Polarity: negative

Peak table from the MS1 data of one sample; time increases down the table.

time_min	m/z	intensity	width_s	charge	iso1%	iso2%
7.54	118.933	8.1e0	3	-	-	-
7.55	144.921	1.7e1	3	-	-	-
7.55	134.900	9.2e0	3	-	-	-
7.55	263.864	4.1e0	4	-	-	-
7.56	218.870	1.1e1	3	-	-	-
7.56	178.978	9.1e0	8	-	-	-
7.57	146.939	1.7e1	10	-	-	-
7.60	183.009	1.8e1	5	-	-	-
7.60	218.872	1.5e1	5	-	-	-
7.60	205.848	3.0e0	5	-	-	-
7.61	118.924	8.1e0	6	-	-	-
7.63	173.868	1.2e1	5	-	-	-
7.63	112.989	6.1e0	5	-	-	-
7.64	206.974	2.1e1	9	-	-	-
7.64	125.925	1.1e1	4	-	-	-
7.64	144.924	1.4e1	7	-	-	-
7.64	135.904	5.1e0	5	-	-	-
7.64	123.890	4.1e0	2	-	-	-
7.65	162.837	4.1e0	6	-	-	-
7.66	677.128	9.5e0	3	-	-	-
7.67	137.010	4.1e1	7	-	-	-
7.67	134.987	1.3e1	14	-	-	-
7.67	127.873	1.2e1	5	-	-	-
7.67	101.942	8.6e0	8	-	-	-
7.68	329.226	2.8e1	4	-	-	-
7.70	197.811	4.1e0	4	-	-	-
7.72	100.932	2.5e1	8	-	-	-
7.73	329.232	2.5e1	4	-	-	-
7.73	206.970	1.7e1	4	-	-	-
7.73	103.918	1.6e1	6	-	-	-
7.74	262.857	1.2e1	4	-	-	-
7.74	180.902	5.1e0	8	-	-	-
7.75	114.932	1.6e1	3	-	-	-
7.75	127.870	1.5e1	6	-	-	-
7.75	115.921	3.9e1	7	-	-	-
7.76	114.937	1.2e1	4	-	-	-
7.76	135.900	1.0e1	3	-	-	-
7.77	174.868	5.2e0	4	-	-	-
7.77	591.100	3.0e0	4	-	-	-
7.78	101.931	9.1e0	5	-	-	-
7.78	125.931	8.4e0	4	-	-	-
7.78	129.937	4.2e0	3	-	-	-
7.79	137.007	3.6e1	16	-	-	-
7.80	129.874	5.1e0	4	-	-	-
7.81	125.877	1.9e1	3	-	-	-
7.81	183.017	1.1e1	10	-	-	-
7.82	145.927	1.3e1	4	-	-	-
7.83	187.849	6.1e0	5	-	-	-
7.83	352.861	6.1e0	7	-	-	-
7.84	198.860	3.0e0	4	-	-	-
7.85	134.896	1.4e1	6	-	-	-
7.86	150.909	4.1e0	4	-	-	-
7.86	469.782	1.1e1	4	-	-	-
7.86	123.898	9.3e0	2	-	-	-
7.88	100.932	2.2e1	5	-	-	-
7.88	144.919	1.5e1	5	-	-	-
7.88	188.852	5.9e0	4	-	-	-
7.88	208.839	3.0e0	6	-	-	-
7.89	145.930	1.8e1	3	-	-	-
7.89	677.132	1.0e1	7	-	-	-
7.89	469.227	7.1e0	7	-	-	-
7.89	190.880	6.1e0	4	-	-	-
7.89	112.990	3.0e0	4	-	-	-
7.90	174.882	1.4e1	5	-	-	-
7.90	178.975	9.1e0	8	-	-	-
7.91	123.904	1.0e1	2	-	-	-
7.91	159.867	5.1e0	6	-	-	-
7.92	183.013	1.2e1	4	-	-	-
7.92	147.882	3.0e0	5	-	-	-
7.92	127.869	1.6e1	8	-	-	-
7.92	164.840	3.0e0	5	-	-	-
7.92	903.470	2.0e0	5	-	-	-
7.93	218.862	1.4e1	4	-	-	-
7.94	135.903	8.1e0	2	-	-	-
7.96	117.928	2.3e1	11	-	-	-
7.96	173.868	1.3e1	6	-	-	-
7.97	146.935	2.2e1	5	-	-	-
7.97	187.850	9.7e0	7	-	-	-
7.97	164.840	3.0e0	5	-	-	-
7.97	125.930	1.7e1	6	-	-	-
7.97	123.903	1.0e1	5	-	-	-
7.97	118.993	8.1e0	11	-	-	-
7.97	709.121	2.0e0	4	-	-	-
7.98	100.932	2.3e1	7	-	-	-
7.98	114.933	1.1e1	8	-	-	-
7.99	144.924	1.4e1	6	-	-	-
7.99	708.079	4.4e0	4	-	-	-
8.00	534.103	1.9e1	7	-	-	-
8.00	517.094	1.5e1	7	-	-	-
8.00	355.166	7.1e0	5	-	-	-
8.01	173.873	1.4e1	3	-	-	-
8.01	634.016	1.2e1	3	-	-	-
8.02	102.946	2.9e1	6	-	-	-
8.02	134.894	1.7e1	7	-	-	-
8.02	165.902	9.1e0	5	-	-	-
8.03	150.914	4.1e0	5	-	-	-
8.04	125.872	2.1e1	6	-	-	-
8.04	145.931	1.4e1	8	-	-	-
8.04	112.984	9.1e0	7	-	-	-
8.04	147.900	3.3e0	4	-	-	-
8.06	130.897	3.0e0	3	-	-	-
8.07	126.929	5.1e0	4	-	-	-
8.08	183.016	1.4e1	4	-	-	-
8.08	144.919	1.3e1	5	-	-	-
8.09	100.933	2.4e1	12	-	-	-
8.11	102.949	3.0e1	10	-	-	-
8.11	172.869	8.3e0	6	-	-	-
8.11	634.023	8.1e0	6	-	-	-
8.11	125.899	7.7e0	4	-	-	-
8.13	217.863	1.0e1	4	-	-	-
8.13	135.902	9.1e0	5	-	-	-
8.15	137.008	3.3e1	15	-	-	-
8.15	173.870	1.7e1	8	-	-	-
8.17	103.920	1.7e1	21	-	-	-
8.17	118.993	7.1e0	4	-	-	-
8.18	114.937	2.2e1	3	-	-	-
8.19	225.901	5.1e0	5	-	-	-
8.20	183.012	1.2e1	8	-	-	-
8.20	134.983	8.6e0	5	-	-	-
8.21	100.930	2.0e1	3	-	-	-
8.21	187.851	1.0e1	3	-	-	-
8.22	206.971	1.7e1	3	-	-	-
8.22	511.242	1.4e1	2	-	-	-
8.22	157.865	9.1e0	4	-	-	-
8.22	122.896	8.1e0	10	-	-	-
8.22	128.929	5.1e0	4	-	-	-
8.24	145.934	1.5e1	4	-	-	-
8.24	118.995	5.1e0	6	-	-	-
8.26	114.938	1.6e1	6	-	-	-
8.26	144.919	1.4e1	6	-	-	-
8.26	145.927	1.1e1	5	-	-	-
8.28	174.876	1.7e1	4	-	-	-
8.29	134.897	9.7e0	2	-	-	-
8.30	146.936	1.8e1	4	-	-	-
8.30	217.866	1.3e1	5	-	-	-
8.30	230.876	5.1e0	5	-	-	-
8.30	117.932	1.7e1	3	-	-	-
8.31	101.938	7.4e0	4	-	-	-
8.32	135.902	9.0e0	5	-	-	-
8.32	178.978	8.7e0	3	-	-	-
8.32	207.841	7.1e0	4	-	-	-
8.32	287.767	3.0e0	5	-	-	-
8.33	378.768	5.1e0	6	-	-	-
8.35	137.011	3.4e1	4	-	-	-
8.35	206.822	3.0e0	3	-	-	-
8.36	125.871	2.8e1	15	-	-	-
8.38	136.890	1.0e1	14	-	-	-
8.39	273.791	3.0e0	4	-	-	-
8.40	102.950	2.9e1	4	-	-	-
8.40	134.895	1.5e1	3	-	-	-
8.41	114.933	1.8e1	8	-	-	-
8.41	125.926	1.3e1	10	-	-	-
8.41	162.983	1.1e1	7	-	-	-
8.43	155.869	6.1e0	3	-	-	-
8.45	100.932	2.9e1	15	-	-	-
8.45	141.869	6.1e0	8	-	-	-
8.45	104.928	5.6e0	5	-	-	-
8.46	102.947	2.9e1	19	-	-	-
8.46	144.918	2.1e1	6	-	-	-
8.46	173.872	1.6e1	9	-	-	-
8.46	183.006	9.1e0	4	-	-	-
8.47	174.874	1.3e1	5	-	-	-
8.47	207.833	5.1e0	5	-	-	-
8.49	145.929	1.9e1	9	-	-	-
8.50	249.156	6.1e0	2	-	-	-
8.51	134.989	1.0e1	15	-	-	-
8.51	189.857	5.2e0	5	-	-	-
8.52	146.933	1.8e1	3	-	-	-
8.53	215.876	8.2e0	8	-	-	-
8.54	137.008	3.5e1	30	-	-	-
8.54	117.927	3.4e1	16	-	-	-
8.54	218.866	1.3e1	11	-	-	-
8.55	125.927	1.5e1	3	-	-	-
8.55	178.976	8.1e0	9	-	-	-
8.56	137.012	3.3e1	6	-	-	-
8.57	118.931	1.2e1	7	-	-	-
8.57	207.840	9.1e0	7	-	-	-
8.57	165.901	6.1e0	3	-	-	-
8.57	190.927	8.9e0	8	-	-	-
8.58	172.870	1.1e1	5	-	-	-
8.60	127.870	2.2e1	3	-	-	-
8.60	511.259	6.1e0	3	-	-	-
8.61	173.866	1.9e1	5	-	-	-
8.61	649.147	9.1e0	4	-	-	-
8.61	136.892	7.1e0	6	-	-	-
8.62	118.921	8.0e0	3	-	-	-
8.63	287.774	5.8e0	2	-	-	-
8.64	174.875	1.9e1	9	-	-	-
8.65	171.878	7.3e0	6	-	-	-
8.66	103.920	1.7e1	9	-	-	-
8.66	162.979	1.6e1	4	-	-	-
8.66	129.877	4.6e0	5	-	-	-
8.67	144.923	1.9e1	19	-	-	-
8.67	125.924	1.4e1	4	-	-	-
8.68	141.869	7.0e0	4	-	-	-
8.68	122.896	5.1e0	5	-	-	-
8.69	134.890	1.8e1	5	-	-	-
8.71	134.991	9.1e0	7	-	-	-
8.71	217.867	9.1e0	4	-	-	-
8.72	125.930	1.5e1	3	-	-	-
